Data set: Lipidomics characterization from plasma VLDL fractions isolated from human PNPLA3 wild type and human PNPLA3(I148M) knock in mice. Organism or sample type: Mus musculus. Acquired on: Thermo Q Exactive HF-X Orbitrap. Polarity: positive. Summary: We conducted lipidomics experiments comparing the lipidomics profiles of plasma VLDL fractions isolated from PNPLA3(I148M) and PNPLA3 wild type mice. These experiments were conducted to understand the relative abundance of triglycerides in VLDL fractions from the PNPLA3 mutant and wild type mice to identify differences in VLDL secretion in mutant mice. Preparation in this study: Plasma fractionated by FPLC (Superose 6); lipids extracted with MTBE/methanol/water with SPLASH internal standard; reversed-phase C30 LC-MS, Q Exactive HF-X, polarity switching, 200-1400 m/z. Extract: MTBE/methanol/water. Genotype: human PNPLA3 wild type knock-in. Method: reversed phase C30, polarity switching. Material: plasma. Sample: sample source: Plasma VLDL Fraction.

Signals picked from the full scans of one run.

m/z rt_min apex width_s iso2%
949.9352 24.31 1.7e5 4 -
791.6900 24.31 1.6e5 11 -
249.0959 24.31 1.4e5 20 -
321.2644 24.32 1.5e5 24 -
235.1915 24.32 1.5e5 10 -
723.5224 24.32 1.4e5 4 -
381.1496 24.34 3.1e5 203 -
948.9290 24.34 1.6e5 11 -
256.2271 24.34 1.1e5 4 -
283.0803 24.35 3.4e5 209 -
263.1115 24.35 1.7e5 50 -
1154.1530 24.35 1.6e5 20 -
206.1331 24.35 1.4e5 17 -
349.2342 24.35 1.4e5 7 -
291.2539 24.37 1.7e5 13 -
335.9782 24.37 1.7e5 17 -
263.1866 24.37 1.6e5 42 -
437.1936 24.38 3.0e5 144 -
270.1560 24.38 1.8e5 32 -
689.6432 24.38 1.7e5 10 -
281.2335 24.38 1.6e5 10 -
547.2888 24.40 1.8e5 6 -
216.1457 24.40 1.2e5 4 -
274.1510 24.40 1.2e5 7 -
269.0647 24.41 3.5e5 217 -
281.1724 24.41 1.5e5 8 -
252.1810 24.41 1.4e5 8 -
444.1866 24.42 1.6e5 9 -
874.7865 24.42 1.1e5 7 -
285.1551 24.42 1.1e5 9 -
339.2140 24.44 1.6e5 10 -
272.1857 24.44 1.5e5 7 -
801.4950 24.45 1.7e5 18 -
313.9963 24.45 1.6e5 38 -
255.2179 24.47 2.1e5 39 -
668.6180 24.47 1.9e5 48 -
965.0368 24.47 1.8e5 32 -
233.1010 24.47 1.8e5 8 -
361.2330 24.47 1.6e5 17 -
240.1531 24.47 1.4e5 11 -
214.2166 24.47 1.4e5 15 -
368.3161 24.47 1.3e5 6 -
723.5206 24.47 1.2e5 5 -
254.0941 24.48 5.2e5 150 -
210.0985 24.48 2.0e5 149 -
875.7555 24.48 1.4e5 16 -
1071.9399 24.48 1.3e5 10 -
348.2879 24.48 1.2e5 10 -
343.2344 24.48 1.1e5 9 -
1126.1221 24.50 2.0e5 45 -
325.2598 24.50 1.6e5 10 -
573.9010 24.50 1.6e5 7 -
222.1715 24.50 1.6e5 6 -
305.1575 24.50 1.4e5 9 -
709.6137 24.51 5.3e5 134 -
218.1082 24.51 1.7e5 9 -
320.1467 24.51 1.4e5 8 -
430.3645 24.51 1.4e5 11 -
203.1504 24.51 1.4e5 7 -
341.2299 24.53 1.8e5 24 -
224.8492 24.53 1.6e5 33 -
302.2338 24.53 1.4e5 6 -
466.3757 24.53 1.3e5 13 -
242.1248 24.53 1.2e5 12 -
761.6708 24.54 3.0e5 142 -
228.1457 24.54 1.7e5 16 -
429.3192 24.54 1.5e5 6 -
791.6902 24.54 1.5e5 10 -
1022.1032 24.54 1.3e5 5 -
409.3719 24.54 1.2e5 7 -
339.1390 24.56 4.6e5 219 -
216.1457 24.56 1.7e5 11 -
257.1726 24.56 1.4e5 12 -
453.3982 24.56 1.4e5 10 -
201.1235 24.56 1.4e5 10 -
293.2086 24.56 1.3e5 8 -
680.5789 24.57 4.2e5 137 -
343.2458 24.57 2.0e5 50 -
278.2690 24.57 1.7e5 38 -
1050.1338 24.57 1.7e5 6 -
714.6603 24.57 1.6e5 6 -
278.1601 24.58 1.8e5 47 -
245.1609 24.58 1.5e5 8 -
743.6784 24.58 1.4e5 7 -
205.0749 24.58 1.3e5 9 -
264.1811 24.60 1.4e5 9 -
1049.1307 24.60 1.4e5 15 -
259.1401 24.61 2.8e5 153 -
297.1671 24.61 2.1e5 112 -
367.1711 24.61 1.6e5 10 -
419.3150 24.61 1.6e5 28 -
252.1812 24.63 1.7e5 8 -
303.2540 24.63 1.4e5 5 -
765.7198 24.64 1.7e5 21 -
273.1561 24.64 1.5e5 12 -
751.6329 24.66 2.7e5 141 -
271.1765 24.66 1.7e5 17 -
213.1711 24.66 1.7e5 64 -
224.8465 24.66 1.6e5 8 -
276.1570 24.66 1.6e5 10 -
381.3405 24.66 1.5e5 24 -
294.1480 24.66 1.5e5 10 -
994.0714 24.66 1.4e5 5 -
432.2807 24.66 1.4e5 6 -
337.1045 24.67 3.6e5 147 -
686.4399 24.67 2.4e5 40 -
291.2539 24.67 1.6e5 32 -
475.3935 24.67 1.5e5 15 -
293.1970 24.69 1.4e5 14 -
311.2080 24.69 1.3e5 12 -
307.1396 24.69 1.2e5 8 -
356.2853 24.70 2.7e5 147 -
235.1176 24.70 2.2e5 31 -
232.1654 24.70 1.5e5 4 -
302.2337 24.70 1.2e5 8 -
409.3715 24.70 1.2e5 8 -
726.6116 24.72 3.0e5 134 -
1071.0617 24.72 2.6e5 190 -
288.2532 24.72 1.8e5 9 -
214.1802 24.72 1.7e5 66 -
668.6181 24.72 1.7e5 17 -
1050.1337 24.72 1.6e5 8 -
281.2336 24.72 1.4e5 13 -
202.1438 24.73 2.7e5 150 -
270.1425 24.73 2.3e5 146 -
969.8896 24.73 1.8e5 7 -
217.1199 24.73 1.8e5 24 -
453.3980 24.73 1.6e5 5 -
369.3498 24.73 1.6e5 14 -
272.1858 24.73 1.3e5 13 -
549.4819 24.75 1.8e5 30 -
335.2190 24.75 1.6e5 24 -
384.3473 24.75 1.5e5 11 -
222.1715 24.75 1.4e5 10 -
208.1697 24.75 1.2e5 6 -
408.3324 24.76 2.4e5 39 -
1022.1030 24.76 1.9e5 12 -
469.3934 24.76 1.8e5 71 -
533.5411 24.76 1.6e5 4 -
257.1143 24.76 1.4e5 26 -
240.1531 24.76 1.4e5 13 -
325.2347 24.76 1.3e5 9 -
1070.0587 24.77 3.1e5 175 -
228.1456 24.77 1.7e5 26 -
353.2299 24.77 1.5e5 7 -
270.1560 24.77 1.3e5 10 -
740.5778 24.79 2.9e5 122 -
425.2873 24.79 2.4e5 144 -
224.8490 24.79 1.6e5 12 -
297.1921 24.79 1.4e5 6 -
393.2977 24.79 1.3e5 7 -
739.7041 24.79 1.3e5 9 -
830.7106 24.80 1.7e5 44 -
705.5912 24.82 3.0e5 135 -
365.1359 24.82 2.5e5 145 -
667.6627 24.82 1.6e5 24 -
994.0719 24.82 1.4e5 10 -
798.7206 24.82 1.3e5 12 -
357.1519 24.82 1.3e5 7 -
210.0851 24.83 2.1e5 83 -
420.3319 24.83 1.8e5 9 -
212.1758 24.83 1.8e5 12 -
1154.1532 24.83 1.6e5 9 -
875.7559 24.83 1.5e5 8 -
224.1501 24.83 1.5e5 6 -
475.3936 24.83 1.3e5 7 -
533.5410 24.85 1.8e5 8 -
791.6906 24.85 1.7e5 22 -
413.3238 24.85 1.6e5 4 -
335.9782 24.85 1.4e5 17 -
740.7011 24.86 2.0e5 7 -
212.1952 24.86 1.7e5 10 -
430.3646 24.86 1.7e5 10 -
257.0705 24.86 1.6e5 12 -
725.6883 24.86 1.6e5 18 -
251.1253 24.86 1.5e5 7 -
494.4770 24.86 1.4e5 13 -
243.1704 24.86 1.4e5 20 -
263.1115 24.86 1.4e5 9 -
245.1608 24.86 1.3e5 10 -
272.1548 24.88 3.5e5 148 -
245.1362 24.88 1.7e5 52 -
969.8899 24.88 1.2e5 6 -
421.3520 24.89 2.1e5 48 -
990.8662 24.89 2.1e5 133 -
547.2892 24.89 1.6e5 31 -
429.3190 24.91 1.5e5 14 -
309.1535 24.91 1.3e5 17 -
765.7200 24.92 1.8e5 29 -
252.1812 24.92 1.7e5 13 -
691.6118 24.92 1.4e5 5 -
288.1301 24.92 1.4e5 6 -
242.1248 24.92 1.2e5 6 -
283.2243 24.93 3.6e5 148 -
432.2806 24.93 2.1e5 32 -
419.3153 24.93 1.8e5 17 -
407.3351 24.93 1.7e5 5 -
216.1457 24.93 1.4e5 11 -
638.6281 24.96 1.7e5 12 -
716.6330 24.96 1.4e5 7 -
